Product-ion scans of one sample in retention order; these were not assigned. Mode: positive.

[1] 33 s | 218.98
m/e	INTENSITY
190.9890	100
200.9732	79
195.9733	21
162.9941	17
134.9990	16
84.9600	16
172.9786	11
159.0654	9
213.9856	7
153.0094	6
201.0913	5
159.0809	5
173.0961	5
194.9729	3
145.1013	3
173.1324	3

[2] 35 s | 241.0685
m/e	INTENSITY
181.0474	100
241.0686	82
159.0655	31
83.0106	2

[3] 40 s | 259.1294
m/e	INTENSITY
259.1285	100
244.1059	24
112.0760	14
184.0847	13
213.0877	7
223.1086	5
185.0932	3
212.0788	2
130.0863	2
170.0820	2
241.1154	2
211.1080	2
105.1106	1
97.0288	1
199.1081	1
151.0871	1
138.0548	1
104.1069	1
95.0491	1
208.0843	1
84.0809	1
129.0182	1

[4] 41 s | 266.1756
m/e	INTENSITY
266.1756	100
198.1129	6
164.1437	2
180.1389	2
248.1286	2
138.1280	2
248.0920	1
248.1651	1
206.1180	1
181.1467	1
220.1335	1
206.1541	1

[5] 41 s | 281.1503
m/e	INTENSITY
281.1503	100
245.1292	28
263.1396	25
150.0554	4
134.9725	2
263.1057	1
221.1297	1
123.0805	1
219.1503	1
166.8676	1
127.0402	1
126.0556	1

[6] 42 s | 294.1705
m/e	INTENSITY
294.1703	100
276.1599	2
234.1496	2
276.1223	1
208.1337	1
262.1283	1

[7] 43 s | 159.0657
m/e	INTENSITY
159.0659	100
85.0287	62
99.0443	31
97.0286	23
117.0548	21
113.0600	15
81.0339	12
114.0554	10
127.0396	9
141.0551	7
128.9508	4
75.0443	4
111.0445	4
87.0444	3
83.0494	3
122.0196	3
95.0857	3
95.0495	3
76.9283	3
98.9758	2
131.0858	2
106.0324	2

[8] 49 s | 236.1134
m/e	INTENSITY
159.0654	100
138.0551	23
126.0550	15
144.0657	7
168.0658	5
84.0446	5
186.0762	4
204.0864	4
117.0547	3
98.0600	3
96.0447	2
97.0289	2
99.0441	1
218.1021	1
127.0392	1

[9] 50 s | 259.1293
m/e	INTENSITY
259.1290	100
244.1057	25
184.0845	15
213.0873	8
223.1082	5
185.0923	4
212.0795	3
170.0814	2
151.0868	1
241.1184	1
199.1078	1
211.1080	1
163.0870	1
208.0847	1
183.0768	1
226.0953	1
137.0710	1
214.0950	1
181.0977	1
149.0710	1

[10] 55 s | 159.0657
m/e	INTENSITY
85.0287	100
99.0443	37
159.0657	36
97.0286	21
81.0338	20
127.0397	18
113.0600	10
109.0287	10
128.9510	9
146.9615	8
111.0443	7
102.0552	6
135.9457	6
117.0550	6
75.0445	5
85.0650	5
141.0550	5
87.0443	5
83.0495	4
141.0186	4
153.9566	3
101.0599	3

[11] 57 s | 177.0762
m/e	INTENSITY
85.0287	100
75.0444	67
87.0443	64
99.0442	47
105.0548	37
127.0392	37
97.0286	32
109.0286	27
81.0338	19
128.9508	7
149.0239	7
101.0235	7
113.0599	7
146.9618	7
111.0445	6
83.0496	6
116.0709	5
84.0447	5
135.9459	5
141.0546	4
115.0392	4
129.0548	4

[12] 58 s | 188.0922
m/e	INTENSITY
128.0708	100
84.0447	98
126.0553	79
111.0443	63
85.0287	46
170.0815	30
83.0494	25
188.0920	25
110.0603	19
146.0815	16
129.0548	15
86.0603	13
82.0655	9
98.0602	8
152.0708	7
114.0552	6
142.0866	5
170.1180	5
100.0758	4
96.0444	3
124.0758	3
87.0443	3

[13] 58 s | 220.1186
m/e	INTENSITY
128.0708	100
170.0814	86
111.0442	63
85.0286	38
188.0919	34
126.0552	30
83.0494	23
110.0602	20
84.0446	18
129.0547	17
146.0814	13
86.0602	12
152.0709	12
142.0865	9
113.0598	8
82.0654	8
202.1084	8
203.0539	6
114.0551	6
98.0600	6
97.0285	6
100.0758	5

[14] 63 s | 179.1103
m/e	INTENSITY
85.0650	100
89.0599	92
117.0912	38
87.0442	10
179.1082	10
87.0807	4
133.0650	3
105.0701	3
161.0594	3
85.0287	3
133.1011	3
119.0856	2
151.0755	2
161.0963	2
91.0544	2
137.0598	2
97.0286	2
101.0599	2
99.0441	2
137.0962	2
137.0710	2
123.0803	2

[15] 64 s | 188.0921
m/e	INTENSITY
84.0446	100
126.0552	65
128.0708	63
111.0442	40
170.0815	30
83.0494	29
188.0924	24
85.0286	20
110.0603	20
146.0813	16
86.0603	9
152.0708	8
129.0548	8
82.0654	7
142.0864	6
114.0552	6
96.0444	5
98.0602	5
97.0286	5
100.0757	5
170.1180	4
87.0444	4

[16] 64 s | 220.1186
m/e	INTENSITY
128.0708	100
126.0552	92
170.0815	89
84.0447	71
111.0443	69
188.0922	58
110.0603	42
83.0494	38
146.0815	26
152.0710	23
85.0287	23
86.0603	19
129.0550	13
202.1071	11
82.0654	11
114.0553	10
98.0603	9
160.0970	8
100.0762	7
142.0864	6
156.0654	6
99.0444	6

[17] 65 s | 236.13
m/e	INTENSITY
236.1286	100
159.0655	97
218.1181	7
204.0869	6
128.0709	4
117.0547	4
186.0762	3
176.1064	3
111.0443	3
126.0553	3
138.0552	3
190.1231	3
144.0658	3
200.1079	2
110.0602	2
84.0448	2
168.0657	2
98.0602	2
86.0602	2
99.0441	2
130.0499	2
83.0492	2

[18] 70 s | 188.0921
m/e	INTENSITY
84.0447	100
128.0708	68
126.0552	62
111.0443	33
170.0815	32
188.0919	29
146.0816	22
83.0494	19
110.0603	19
85.0286	13
86.0604	11
142.0866	11
96.0445	10
97.0287	10
129.0549	9
114.0550	8
156.0657	8
82.0655	7
152.0709	7
100.0760	6
140.0706	5
98.0604	5

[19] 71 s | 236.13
m/e	INTENSITY
236.1285	100
159.0655	80
218.1182	7
176.1070	3
190.1225	3
117.0547	2
162.0914	2
200.1074	2
204.0869	2
138.0550	2
126.0550	2
99.0441	2
168.0656	1
190.0867	1
218.0822	1
192.1014	1
128.0705	1
111.0440	1
176.0709	1
172.1118	1
120.0808	1
186.0772	1

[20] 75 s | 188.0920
m/e	INTENSITY
128.0708	100
84.0446	81
126.0551	48
111.0442	42
188.0933	39
170.0815	33
146.0815	30
96.0445	22
110.0603	20
114.0551	19
83.0494	18
156.0657	13
142.0863	12
86.0603	12
85.0287	12
97.0284	11
129.0548	10
100.0758	9
82.0653	9
140.0709	7
152.0710	7
97.0649	6

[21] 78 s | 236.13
m/e	INTENSITY
236.1286	100
159.0656	91
218.1184	7
117.0547	3
162.0917	3
176.1065	2
126.0550	2
218.0823	2
190.1227	2
190.0869	2
200.1073	2
138.0552	2
88.0758	2
99.0441	1
97.0287	1
146.0812	1
140.0711	1
204.0867	1

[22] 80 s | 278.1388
m/e	INTENSITY
278.1397	100
260.1280	5
111.0442	3
83.0494	1
260.1658	1
232.1340	1
261.1246	1
196.0975	1
128.0706	1
99.0442	1
242.1540	1
85.0287	1
214.1591	1
124.0760	1
122.0604	1
260.0927	1
242.0003	1
110.0602	1
84.0445	1
174.0914	1
160.1128	1
232.0978	1

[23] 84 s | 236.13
m/e	INTENSITY
236.1286	100
159.0655	84
218.1181	7
176.1062	4
146.0814	4
88.0759	4
117.0547	3
190.1229	2
141.0546	2
132.1022	2
218.0823	2
126.0552	2
99.0440	2
121.0762	1
162.0917	1
168.0656	1
190.0866	1
192.1019	1
86.0602	1

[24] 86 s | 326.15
m/e	INTENSITY
194.1041	100
309.1075	2
308.1161	1
87.0442	1
97.0286	1

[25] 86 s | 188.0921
m/e	INTENSITY
128.0708	100
146.0815	66
114.0552	37
156.0658	31
86.0603	17
96.0446	16
188.0925	14
111.0443	12
84.0446	11
170.0815	11
126.0553	7
129.0548	5
83.0494	4
82.0291	4
140.0709	4
110.0602	4
98.0604	3
97.0286	3
142.0864	3
142.0503	2
82.0654	2
87.0443	2

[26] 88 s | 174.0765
m/e	INTENSITY
132.0657	100
128.0708	66
100.0394	36
142.0501	31
156.0657	20
96.0445	19
114.0551	18
86.0602	12
174.0762	12
88.0759	7
82.0291	3
98.0603	3
83.0130	2
118.0500	1
115.0392	1

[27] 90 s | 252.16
m/e	INTENSITY
252.1597	100
234.1127	14
234.0772	4
234.1482	2
206.1162	2
192.1021	2
190.0869	1
146.0600	1
235.1081	1
166.1234	1
208.0965	1
216.1030	1
175.0790	1
208.1329	1
188.0709	1
206.0817	1
139.0393	1
193.0974	1
157.0693	1
164.1440	1
220.0981	1

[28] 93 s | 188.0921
m/e	INTENSITY
128.0708	100
146.0814	72
114.0551	37
156.0657	33
86.0602	17
96.0445	16
188.0928	12
84.0447	10
111.0442	8
170.0814	7
126.0551	6
129.0548	4
142.0865	4
83.0494	4
98.0602	3
82.0290	3
142.0500	3
110.0602	3
106.0865	3
97.0287	2
140.0708	2
124.0761	2

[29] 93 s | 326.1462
m/e	INTENSITY
194.1040	100
308.1179	1

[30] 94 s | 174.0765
m/e	INTENSITY
132.0657	100
128.0708	92
100.0395	31
142.0501	29
156.0657	27
96.0445	23
114.0552	20
86.0603	14
174.0766	14
88.0759	9
98.0602	4
82.0290	3
117.0548	2
83.0130	2
118.0500	1
124.0393	1
115.0392	1

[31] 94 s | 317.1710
m/e	INTENSITY
317.1721	100
186.1002	14
270.1214	12
197.0925	10
258.1576	9
226.1315	8
239.1035	4
252.1106	4
241.1550	4
302.1474	4
199.1080	3
259.1295	2
227.1400	2
225.1246	2
200.1157	2
243.0988	2
271.1673	2
243.1364	1
299.1623	1
245.1144	1
153.0303	1
195.1147	1

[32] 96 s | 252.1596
m/e	INTENSITY
252.1597	100
234.1126	23
234.0771	4
234.1469	2
206.1182	2
192.1007	2
146.0601	2
139.0393	1
164.1436	1
207.1136	1
111.0439	1
139.0981	1
175.0790	1
166.1226	1
192.1386	1
188.1073	1
206.1542	1
220.0975	1
206.0828	1
108.0809	1
216.1033	1
174.0913	1

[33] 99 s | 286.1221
m/e	INTENSITY
286.1205	100
169.0797	81
244.1116	51
213.0693	22
242.1329	20
200.1221	16
123.0919	15
152.1182	9
154.0567	8
157.0800	7
226.1434	7
188.1431	6
156.0713	6
198.1061	5
110.0601	4
153.0481	2
140.0814	2
184.0902	2
240.0850	2
269.0977	2
268.1562	2
240.1194	2

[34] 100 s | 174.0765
m/e	INTENSITY
128.0708	100
132.0657	72
156.0658	26
96.0445	23
114.0552	20
142.0501	18
86.0603	17
100.0395	15
174.0767	12
88.0759	10
117.0548	6
98.0602	4
82.0289	3
85.0286	2
114.0915	1
115.0392	1
156.1011	1
83.0130	1
124.0398	1

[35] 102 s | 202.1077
m/e	INTENSITY
84.0446	100
126.0552	85
202.1073	32
142.0865	27
98.0602	24
140.0709	24
143.0342	19
75.0444	17
99.0443	17
125.0600	16
111.0078	16
110.0602	14
128.0707	12
170.1179	12
111.0442	11
184.0970	10
170.0813	9
83.0496	9
100.0759	9
152.0708	8
112.0760	8
124.0761	8

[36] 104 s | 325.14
m/e	INTENSITY
325.1406	100
307.1288	40
289.1187	16
307.0925	11
308.1154	9
279.1340	8
168.0661	7
140.0708	6
237.0882	6
263.1409	5
261.1244	4
85.0285	4
95.0494	3
124.0757	3
293.1130	3
307.1646	3
279.0995	3
145.1018	3
280.1194	2
293.1439	2
98.0606	2
159.0807	2

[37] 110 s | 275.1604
m/e	INTENSITY
139.0868	100
181.0975	44
163.0868	30
154.0864	26
233.1499	18
215.1396	13
275.1586	11
183.1133	9
201.1234	7
257.1505	5
112.0757	4
225.1236	4
140.0707	3
113.0598	3
163.0100	3
257.1259	2
155.0828	2
83.0494	2
86.0966	2
216.1225	2
122.0607	2
109.0651	1

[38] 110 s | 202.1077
m/e	INTENSITY
84.0447	100
126.0552	93
140.0708	28
98.0602	27
142.0866	23
202.1069	19
128.0708	18
99.0442	16
110.0603	14
111.0443	14
170.0815	12
83.0495	11
170.1178	9
125.0598	8
124.0762	8
184.0969	8
152.0709	7
75.0445	7
143.0342	7
143.0707	6
111.0079	5
85.0288	5

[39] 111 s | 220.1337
m/e	INTENSITY
220.1334	100
174.0915	3
202.0868	2
202.1235	2
174.1278	2
170.0814	2
128.0706	2
111.0443	1
188.0920	1
90.0552	1
202.1059	1
83.0492	1
160.1120	1
147.1043	1
102.0913	1
146.0964	1
84.0444	1
99.0441	1
126.0548	1

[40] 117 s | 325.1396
m/e	INTENSITY
325.1406	100
307.1290	35
289.1190	22
308.1140	11
279.1347	9
140.0707	7
261.1224	6
307.0926	6
290.1013	6
218.1185	6
263.1387	5
280.1185	5
237.0879	5
173.0965	5
262.1082	5
307.1657	4
279.0975	4
161.0961	3
99.0441	3
87.0443	3
119.0857	3
247.1101	3

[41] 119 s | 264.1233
m/e	INTENSITY
264.1237	100
246.1124	13
218.1178	4
160.1119	3
140.0707	3
126.0554	2
85.0287	2
84.0447	2
222.1119	1
98.0600	1
128.0706	1
232.1185	1
246.1492	1
169.0498	1
204.1022	1
220.1350	1
214.1077	1
120.0807	1
200.1081	1
111.0442	1
228.1025	1
190.0868	1

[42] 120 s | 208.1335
m/e	INTENSITY
208.1335	100
131.0493	33
103.0543	14
107.0493	11
149.0599	11
190.0855	2
84.9598	2
79.0545	2
190.1219	2
162.0910	1
99.0443	1
127.0393	1
143.9971	1
164.0714	1
176.0709	1
148.0761	1
159.0660	1
125.9864	1

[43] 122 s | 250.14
m/e	INTENSITY
232.0967	100
232.1328	80
190.1227	39
176.1070	31
204.1027	29
204.1376	27
206.1170	27
205.0979	18
162.0916	15
190.0866	14
206.0769	14
164.0709	13
186.1289	13
233.1296	13
188.1077	13
120.0810	12
218.1009	12

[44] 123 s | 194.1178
m/e	INTENSITY
194.1179	100
148.1123	47
176.1073	27
135.0442	14
147.1170	14
166.0862	5
176.0712	5
162.0552	3
131.0495	3
107.0494	3
162.0914	2
148.0751	2
103.0542	2
102.0552	2
97.0649	2
176.1433	2
134.0966	1
105.0699	1
141.9705	1
91.0544	1
133.0889	1
149.0602	1

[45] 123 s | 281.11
m/e	INTENSITY
150.0552	100
245.1288	75
263.1389	59
281.1134	24
123.0793	8
263.1046	6
115.0392	5
237.0020	4
122.0712	4
264.1219	4
122.0604	3
132.0658	3
235.1100	3
235.1452	3
219.1145	3
168.0658	3
94.0653	2
136.0758	2
264.0865	2
221.1289	2
100.0394	2
221.0927	2

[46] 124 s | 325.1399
m/e	INTENSITY
325.1405	100
307.1287	41
289.1180	15
308.1125	10
279.1340	8
307.0903	6
261.1219	6
262.1086	5
265.1189	4
247.1078	4
307.1658	4
279.0982	4
290.1027	4
220.0981	3
85.0287	3
113.0598	3
138.0549	3
105.0700	3
234.1122	3
145.1016	3
263.1381	2
218.1177	2

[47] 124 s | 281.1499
m/e	INTENSITY
281.1497	100
150.0552	40
245.1288	27
263.1390	23
263.1049	2
115.0392	2
123.0793	2
235.1105	1
237.0018	1
264.1218	1
221.1315	1
136.0755	1
100.0397	1
132.0654	1
219.1138	1
122.0602	1
122.0713	1
264.0864	1
219.1496	1
235.1453	1
168.0660	1
119.0859	1

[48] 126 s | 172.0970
m/e	INTENSITY
172.0972	100
96.0446	77
113.0599	61
154.0865	32
112.0759	20
85.0650	12
110.0603	9
95.0494	9
98.0603	9
130.0864	7
148.9775	6
109.1013	5
131.0704	4
130.9667	4
83.0494	4
128.0707	3
140.0707	2
84.0810	2
94.0653	2
84.0447	2
130.0502	2
126.0919	2

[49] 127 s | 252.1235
m/e	INTENSITY
234.1129	100
252.1237	37
206.1181	5
216.1023	3
234.1509	3
188.1073	3
234.0751	3
164.1435	3
206.0815	3
192.1017	2
162.0912	2
235.1084	2
152.0708	2
220.0975	2
178.0862	2
113.0596	2
207.1139	2
210.0763	1
124.0758	1
206.1543	1
174.0918	1
147.0638	1

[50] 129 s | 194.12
m/e	INTENSITY
194.1180	100
148.1123	69
176.1073	33
135.0443	11
131.0493	4
162.0915	4
103.0543	3
176.0716	3
107.0493	3
166.0864	2
162.0555	2
176.1420	2
148.0761	2
102.0552	2
149.0599	2
134.0966	2
97.0650	1
133.0889	1
152.0707	1
80.0496	1
120.0812	1
136.0760	1

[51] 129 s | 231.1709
m/e	INTENSITY
231.1706	100
86.0967	47
114.0916	20
90.0551	9
88.0395	9
213.1600	6
131.1181	6
83.0493	4
93.0699	3
214.1444	3
145.0970	3
125.0961	3
109.0648	2
97.0648	2
81.0700	2
128.0708	2
95.0855	2
79.0542	2
99.0440	2
111.0441	2
97.0284	2
95.0492	1

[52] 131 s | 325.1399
m/e	INTENSITY
325.1407	100
307.1292	43
308.1119	11
279.1339	9
289.1183	9
307.0901	7
262.1072	6
261.1229	6
307.1668	6
81.0338	5
290.1034	5
218.1179	5
293.1130	5
247.1077	5
275.1024	5
163.0423	4
110.0603	4
246.1129	4
191.1072	4
244.0974	4
123.0801	3
189.0911	3

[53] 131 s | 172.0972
m/e	INTENSITY
172.0973	100
96.0445	73
113.0599	57
154.0865	34
112.0758	30
85.0650	13
98.0602	10
95.0493	10
110.0603	9
148.9771	6
130.0867	6
109.1016	5
140.1073	4
131.0702	4
130.9666	4
83.0494	4
84.0811	3
140.0706	3
128.0707	3
116.0709	2
84.0446	2
130.0497	2

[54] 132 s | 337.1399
m/e	INTENSITY
337.1404	100
319.1284	31
301.1181	12
291.1343	7
275.1399	6
320.1153	6
177.0946	4
319.0916	4
305.1134	4
273.1203	4
176.0923	4
293.1504	4
277.1181	4
319.1646	3
291.0959	3
85.0285	3
99.0443	3
111.0444	3
87.0442	3
83.0495	3
277.1546	2
205.0980	2

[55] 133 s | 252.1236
m/e	INTENSITY
234.1129	100
252.1235	29
216.1025	4
188.1072	4
206.1171	3
234.0750	3
234.1511	2
206.0817	2
192.1008	2
148.0758	2
220.0976	1
178.0866	1
160.0758	1
235.1099	1
162.0917	1
174.0917	1
102.0550	1
190.1234	1
111.0440	1
164.1436	1

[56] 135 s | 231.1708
m/e	INTENSITY
231.1711	100
86.0967	29
90.0551	9
88.0396	9
114.0914	7
83.0494	6
145.0974	5
97.0649	5
213.1605	3
111.0444	3
131.1182	3
93.0700	2
125.0963	2
95.0493	2
100.0759	2
81.0701	2
109.0651	2
204.1387	2
128.0709	2
214.1443	2
125.0597	2
137.0599	2

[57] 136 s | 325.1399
m/e	INTENSITY
325.1409	100
307.1285	49
81.0338	19
289.1172	11
308.1142	10
163.0427	10
279.1347	9
275.1034	8
307.0912	7
293.1137	7
261.1225	6
247.1112	6
262.1070	6
263.1403	6
123.0796	6
265.1180	5
138.0919	5
220.0971	5
124.0762	4
307.1665	4
290.1029	4
145.0323	4

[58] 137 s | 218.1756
m/e	INTENSITY
218.1758	100
200.1648	77
182.1543	31
147.1170	13
81.0702	11
139.1120	11
100.0758	7
85.0650	7
165.1278	7
105.0702	7
121.1013	7
164.1437	7
107.0857	6
95.0858	6
112.0759	6
126.0552	6
119.0860	5
83.0494	5
93.0702	4
114.0913	4
186.0764	4
91.0542	4

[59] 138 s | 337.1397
m/e	INTENSITY
337.1400	100
319.1287	27
301.1180	13
275.1382	5
273.1222	4
291.1336	4
319.0924	4
320.1148	3
246.0992	3
305.1135	3
247.1092	3
277.1182	3
319.1641	2
259.1076	2
99.0442	2
293.1504	2
173.0967	2
287.1034	2
111.0443	2
85.0286	2
205.0977	2
283.1081	2

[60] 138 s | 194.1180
m/e	INTENSITY
194.1180	100
176.1072	47
148.1122	11
135.0442	10
124.0508	6
176.1427	5
162.0914	5
176.0721	4
166.0863	4
136.0757	4
137.0835	3
134.0967	3
80.0497	2
148.0760	2
150.0920	1
162.0553	1
97.0652	1
152.0705	1
142.0615	1
106.0656	1
124.0398	1
120.0809	1

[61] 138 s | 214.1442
m/e	INTENSITY
214.1439	100
196.1334	33
136.1124	24
119.0857	16
154.1229	15
141.0006	12
133.1015	9
178.1228	7
158.0275	7
142.0866	6
196.0616	5
196.0946	4
93.0699	4
95.0857	4
154.0863	3
91.0544	3
82.0654	3
88.0396	2
95.0494	2
105.0699	2
137.0961	2
94.0651	2

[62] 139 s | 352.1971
m/e	INTENSITY
174.1128	100
85.0286	35
160.0973	33
143.0706	28
97.0650	26
334.1853	21
334.1354	15
88.0758	13
112.0759	11
83.0494	11
125.0600	10
98.0602	10
320.1708	9
111.0441	8
101.0598	8
335.1238	8
125.0711	7
192.1236	7
113.0710	6
130.0867	6
113.0599	6
142.0863	6

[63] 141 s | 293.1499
m/e	INTENSITY
293.1498	100
275.1391	20
247.1449	6
136.0760	3
275.1040	3
263.1393	2
108.0811	2
135.0916	2
154.0867	2
85.0287	1
219.1505	1
83.0493	1
276.1235	1
231.1149	1
139.0388	1
87.0443	1
261.1233	1
247.1077	1
257.1303	1
169.0497	1
111.0441	1
180.1020	1

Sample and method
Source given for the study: environmental samples
MS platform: Q Exactive
Study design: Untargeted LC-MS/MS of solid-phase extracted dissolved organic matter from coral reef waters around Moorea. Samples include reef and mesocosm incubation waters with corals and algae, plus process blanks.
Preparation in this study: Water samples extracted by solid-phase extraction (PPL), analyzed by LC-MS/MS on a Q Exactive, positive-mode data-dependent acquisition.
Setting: coral reef, Moorea
Material: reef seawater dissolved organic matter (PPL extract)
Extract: solid-phase extraction (PPL)
Dataset: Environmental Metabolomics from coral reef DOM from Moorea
